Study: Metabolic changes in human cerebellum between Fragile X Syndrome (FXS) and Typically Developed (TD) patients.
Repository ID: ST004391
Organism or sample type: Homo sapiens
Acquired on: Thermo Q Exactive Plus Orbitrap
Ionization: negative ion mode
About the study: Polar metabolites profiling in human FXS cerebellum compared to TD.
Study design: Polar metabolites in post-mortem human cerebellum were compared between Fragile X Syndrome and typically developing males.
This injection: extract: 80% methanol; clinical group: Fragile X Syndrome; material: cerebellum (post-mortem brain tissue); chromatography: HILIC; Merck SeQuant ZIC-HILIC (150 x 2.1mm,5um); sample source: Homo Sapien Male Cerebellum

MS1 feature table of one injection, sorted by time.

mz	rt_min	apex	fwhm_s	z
95.979	14.24	3.0e4	89	-
118.008	14.24	2.9e4	23	-
183.138	14.24	2.3e4	7	-
114.933	14.26	1.9e5	9	-
164.954	14.26	2.3e4	23	-
90.026	14.26	2.2e4	7	-
116.034	14.26	2.0e4	9	-
178.933	14.29	3.3e4	67	-
192.911	14.29	2.5e4	39	-
137.939	14.29	2.1e4	17	-
136.051	14.31	1.7e5	19	-
131.035	14.31	1.4e5	10	-
214.073	14.31	4.4e4	7	-
179.057	14.31	3.1e4	6	-
243.100	14.31	3.1e4	4	-
158.046	14.31	2.9e4	7	-
180.957	14.31	2.7e4	54	-
199.062	14.31	2.6e4	9	-
172.105	14.31	2.6e4	39	-
241.084	14.31	2.3e4	5	-
226.073	14.31	2.2e4	4	-
116.930	14.34	6.2e4	7	-
280.870	14.34	2.2e4	4	-
138.019	14.34	2.1e4	10	-
101.060	14.36	1.4e5	25	-
201.077	14.36	3.9e4	12	-
161.082	14.36	2.2e4	6	-
136.918	14.38	4.8e4	39	-
146.071	14.38	3.1e4	16	-
134.894	14.41	1.6e5	48	-
99.007	14.41	2.3e4	42	-
96.959	14.41	2.0e4	28	-
131.035	14.43	1.2e5	7	-
116.930	14.43	6.6e4	6	-
93.008	14.43	3.2e4	6	-
188.057	14.43	2.9e4	6	-
118.926	14.46	1.1e5	9	-
74.992	14.48	4.3e4	52	-
97.028	14.48	2.8e4	9	-
126.055	14.48	2.5e4	28	-
